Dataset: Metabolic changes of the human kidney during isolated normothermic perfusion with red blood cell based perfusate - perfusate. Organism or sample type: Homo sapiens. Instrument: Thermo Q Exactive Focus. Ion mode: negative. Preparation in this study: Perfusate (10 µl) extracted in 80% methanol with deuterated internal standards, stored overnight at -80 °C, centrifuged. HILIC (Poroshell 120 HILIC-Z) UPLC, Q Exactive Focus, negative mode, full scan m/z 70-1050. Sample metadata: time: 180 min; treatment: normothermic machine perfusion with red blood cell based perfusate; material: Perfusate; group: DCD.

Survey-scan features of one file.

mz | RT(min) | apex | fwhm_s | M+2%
577.484 | 2.08 | 3.0e4 | 6 | -
140.872 | 2.09 | 5.0e4 | 9 | -
433.087 | 2.09 | 4.9e4 | 5 | -
125.900 | 2.09 | 3.3e4 | 4 | -
445.332 | 2.09 | 2.9e4 | 8 | -
595.494 | 2.10 | 1.1e5 | 6 | -
169.834 | 2.10 | 9.1e4 | 23 | -
138.875 | 2.10 | 9.0e4 | 10 | -
136.878 | 2.10 | 8.5e4 | 9 | -
137.072 | 2.10 | 4.0e4 | 20 | -
235.120 | 2.10 | 4.9e4 | 29 | -
144.045 | 2.10 | 4.8e4 | 6 | -
192.911 | 2.12 | 1.1e5 | 20 | -
156.999 | 2.12 | 5.5e4 | 47 | -
593.478 | 2.12 | 6.2e4 | 9 | -
539.432 | 2.12 | 3.0e4 | 9 | -
221.082 | 2.13 | 4.7e4 | 6 | -
127.076 | 2.13 | 3.6e4 | 22 | -
447.134 | 2.13 | 2.9e4 | 5 | -
101.061 | 2.14 | 2.5e5 | 13 | -
125.900 | 2.14 | 3.5e4 | 5 | -
196.903 | 2.15 | 9.3e4 | 19 | -
187.134 | 2.15 | 5.2e4 | 23 | -
163.076 | 2.15 | 3.3e4 | 38 | -
125.900 | 2.18 | 3.5e4 | 3 | -
279.960 | 2.19 | 3.6e4 | 23 | -
315.894 | 2.20 | 3.1e4 | 19 | -
316.890 | 2.21 | 1.2e5 | 19 | -
239.913 | 2.22 | 6.9e4 | 30 | -
162.934 | 2.22 | 4.1e4 | 38 | -
173.118 | 2.23 | 3.5e4 | 65 | -
396.113 | 2.23 | 3.5e4 | 14 | -
204.942 | 2.24 | 4.4e4 | 30 | -
131.062 | 2.24 | 3.7e4 | 28 | -
183.934 | 2.28 | 3.3e4 | 29 | -
136.034 | 2.30 | 1.6e5 | 12 | -
136.028 | 2.30 | 4.3e4 | 12 | -
92.025 | 2.30 | 3.4e4 | 9 | -
453.177 | 2.31 | 6.2e4 | 21 | -
229.020 | 2.32 | 2.9e4 | 15 | -
168.999 | 2.32 | 6.0e4 | 16 | -
116.080 | 2.34 | 4.4e4 | 24 | -
204.976 | 2.35 | 4.0e4 | 14 | -
136.899 | 2.41 | 4.1e4 | 4 | -
136.863 | 2.44 | 1.5e5 | 74 | -
202.051 | 2.55 | 1.1e5 | 16 | -
89.015 | 2.56 | 3.1e4 | 8 | -
89.015 | 2.63 | 3.3e4 | 4 | -
390.141 | 2.64 | 2.6e5 | 18 | -
293.055 | 2.64 | 3.0e4 | 16 | -
355.167 | 2.65 | 1.8e5 | 18 | -
242.176 | 2.66 | 6.2e4 | 25 | -
356.170 | 2.67 | 1.1e5 | 15 | -
177.128 | 2.67 | 8.0e4 | 17 | -
392.137 | 2.67 | 7.9e4 | 16 | -
188.075 | 2.67 | 3.1e4 | 44 | -
180.859 | 2.69 | 1.1e5 | 98 | -
127.040 | 2.69 | 6.5e4 | 54 | -
179.035 | 2.69 | 4.6e4 | 22 | -
359.180 | 2.72 | 7.3e4 | 18 | -
176.859 | 2.72 | 4.6e4 | 97 | -
160.106 | 2.73 | 6.9e4 | 48 | -
272.883 | 2.76 | 3.0e4 | 42 | -
178.859 | 2.80 | 7.0e4 | 98 | -
89.015 | 2.82 | 4.0e4 | 10 | -
174.861 | 2.83 | 6.6e4 | 97 | -
499.657 | 2.83 | 3.0e4 | 3 | -
88.012 | 2.89 | 1.0e5 | 41 | -
177.860 | 2.89 | 7.1e4 | 99 | -
89.015 | 2.90 | 4.2e4 | 10 | -
182.861 | 2.91 | 4.6e4 | 97 | -
216.961 | 2.91 | 3.4e4 | 20 | -
281.036 | 2.95 | 7.6e4 | 24 | -
151.061 | 2.96 | 1.0e5 | 35 | -
230.990 | 2.97 | 4.8e4 | 20 | -
279.039 | 2.99 | 2.2e5 | 24 | -
200.931 | 3.02 | 1.0e5 | 97 | -
267.073 | 3.03 | 4.8e4 | 25 | -
179.860 | 3.05 | 3.9e4 | 98 | -
349.110 | 3.07 | 5.1e4 | 26 | -
202.928 | 3.07 | 4.9e4 | 95 | -
257.939 | 3.08 | 1.3e5 | 120 | -
171.004 | 3.08 | 7.5e4 | 29 | -
174.059 | 3.09 | 9.2e4 | 56 | -
152.023 | 3.13 | 1.2e5 | 25 | -
695.997 | 3.14 | 2.9e4 | 1 | -
214.022 | 3.15 | 5.3e4 | 26 | -
187.003 | 3.16 | 2.7e5 | 27 | -
135.073 | 3.17 | 3.2e4 | 24 | -
281.009 | 3.18 | 3.3e4 | 24 | -
134.989 | 3.20 | 3.3e4 | 25 | -
172.011 | 3.21 | 1.7e5 | 28 | -
838.999 | 3.21 | 3.5e4 | 26 | -
221.030 | 3.22 | 4.8e4 | 47 | -
136.028 | 3.23 | 1.3e5 | 29 | -
277.014 | 3.23 | 9.3e4 | 25 | -
165.056 | 3.23 | 5.7e4 | 57 | -
153.030 | 3.23 | 4.4e4 | 24 | -
182.032 | 3.23 | 3.2e4 | 26 | -
838.665 | 3.23 | 3.1e4 | 8 | -
836.004 | 3.24 | 4.8e4 | 30 | -
313.908 | 3.24 | 3.7e4 | 30 | -
189.000 | 3.24 | 8.1e4 | 26 | -
174.008 | 3.24 | 5.7e4 | 26 | -
461.990 | 3.24 | 3.7e4 | 27 | -
92.025 | 3.25 | 1.5e5 | 27 | -
251.945 | 3.25 | 1.2e5 | 47 | -
222.010 | 3.26 | 6.0e4 | 70 | -
209.934 | 3.26 | 5.1e4 | 57 | -
172.005 | 3.26 | 5.1e4 | 23 | -
836.670 | 3.26 | 4.0e4 | 7 | -
694.665 | 3.26 | 3.6e4 | 19 | -
837.335 | 3.27 | 3.8e4 | 18 | -
196.011 | 3.27 | 2.9e4 | 25 | -
314.905 | 3.28 | 5.7e4 | 41 | -
696.662 | 3.28 | 3.0e4 | 6 | -
176.952 | 3.29 | 4.9e4 | 32 | -
136.899 | 3.29 | 4.4e4 | 3 | -
279.011 | 3.31 | 8.9e4 | 25 | -
498.991 | 3.31 | 4.7e4 | 6 | -
259.936 | 3.31 | 4.6e4 | 107 | -
332.916 | 3.32 | 1.7e5 | 46 | -
464.987 | 3.32 | 1.1e5 | 37 | -
330.481 | 3.32 | 9.9e4 | 27 | -
460.992 | 3.32 | 9.9e4 | 33 | -
498.325 | 3.32 | 5.1e4 | 8 | -
497.659 | 3.32 | 3.7e4 | 13 | -
462.989 | 3.32 | 1.4e5 | 31 | -
281.054 | 3.32 | 1.3e5 | 29 | 33
199.954 | 3.32 | 5.0e4 | 38 | -
207.029 | 3.33 | 4.7e4 | 24 | -
839.998 | 3.33 | 3.9e4 | 25 | -
250.976 | 3.34 | 1.0e5 | 31 | -
96.922 | 3.34 | 1.5e5 | 116 | -
301.982 | 3.34 | 1.2e5 | 30 | -
96.988 | 3.34 | 3.8e4 | 26 | -
252.973 | 3.34 | 3.7e4 | 27 | -
411.983 | 3.34 | 3.1e4 | 20 | -
224.007 | 3.35 | 8.7e4 | 60 | -
356.983 | 3.35 | 8.7e4 | 27 | -
499.656 | 3.35 | 5.2e4 | 14 | -
291.210 | 3.35 | 4.8e4 | 58 | -
319.241 | 3.35 | 4.7e4 | 60 | -
517.990 | 3.35 | 4.1e4 | 16 | -
500.322 | 3.35 | 4.0e4 | 25 | -
305.976 | 3.36 | 4.4e4 | 27 | -
490.489 | 3.36 | 3.3e4 | 19 | -
980.004 | 3.36 | 2.9e4 | 11 | -
198.934 | 3.37 | 8.3e4 | 93 | -
838.002 | 3.37 | 6.1e4 | 21 | -
694.000 | 3.37 | 4.3e4 | 3 | -
944.004 | 3.37 | 3.4e4 | 20 | -
312.908 | 3.37 | 1.4e5 | 43 | -
409.986 | 3.37 | 5.7e4 | 33 | -
327.485 | 3.37 | 5.1e4 | 20 | -
127.943 | 3.38 | 1.9e5 | 35 | -
331.480 | 3.39 | 6.5e4 | 25 | -
358.980 | 3.39 | 3.3e4 | 22 | -
839.332 | 3.39 | 3.2e4 | 11 | -
276.931 | 3.39 | 1.0e5 | 40 | -
329.922 | 3.39 | 9.6e4 | 45 | -
463.988 | 3.39 | 4.4e4 | 15 | -
333.915 | 3.39 | 3.1e4 | 40 | -
311.912 | 3.40 | 3.4e4 | 37 | -
246.982 | 3.41 | 9.5e4 | 29 | -
458.995 | 3.41 | 4.4e4 | 15 | -
695.331 | 3.41 | 4.2e4 | 10 | -
434.893 | 3.41 | 3.7e4 | 30 | -
353.987 | 3.41 | 3.1e4 | 8 | -
299.985 | 3.42 | 5.5e4 | 33 | -
143.970 | 3.42 | 3.1e4 | 30 | -
199.970 | 3.42 | 1.8e5 | 35 | -
197.958 | 3.42 | 1.1e5 | 47 | -
355.984 | 3.42 | 6.1e4 | 26 | -
407.989 | 3.42 | 4.4e4 | 14 | -
515.992 | 3.42 | 4.3e4 | 20 | -
200.951 | 3.42 | 3.7e4 | 39 | -
383.484 | 3.42 | 3.2e4 | 14 | -
248.979 | 3.43 | 1.3e5 | 33 | -
329.482 | 3.43 | 1.3e5 | 29 | -
328.484 | 3.43 | 1.1e5 | 25 | -
303.979 | 3.43 | 9.9e4 | 30 | -
466.984 | 3.43 | 4.7e4 | 26 | -
356.915 | 3.43 | 4.3e4 | 34 | -
357.981 | 3.43 | 4.3e4 | 19 | -
99.926 | 3.43 | 3.4e4 | 37 | -
180.947 | 3.43 | 3.2e4 | 19 | -
110.917 | 3.43 | 1.1e5 | 38 | -
178.949 | 3.43 | 6.8e4 | 35 | -
837.002 | 3.43 | 3.9e4 | 11 | -
91.967 | 3.44 | 1.4e5 | 42 | -
94.990 | 3.44 | 1.2e5 | 43 | -
354.985 | 3.44 | 7.4e4 | 21 | -
278.938 | 3.45 | 4.7e4 | 38 | -
185.022 | 3.46 | 6.2e4 | 49 | -
332.478 | 3.46 | 3.0e4 | 15 | -
222.080 | 3.47 | 5.9e4 | 72 | -
258.921 | 3.47 | 5.8e4 | 42 | -
324.945 | 3.47 | 4.1e4 | 52 | -
275.935 | 3.47 | 2.9e4 | 32 | -
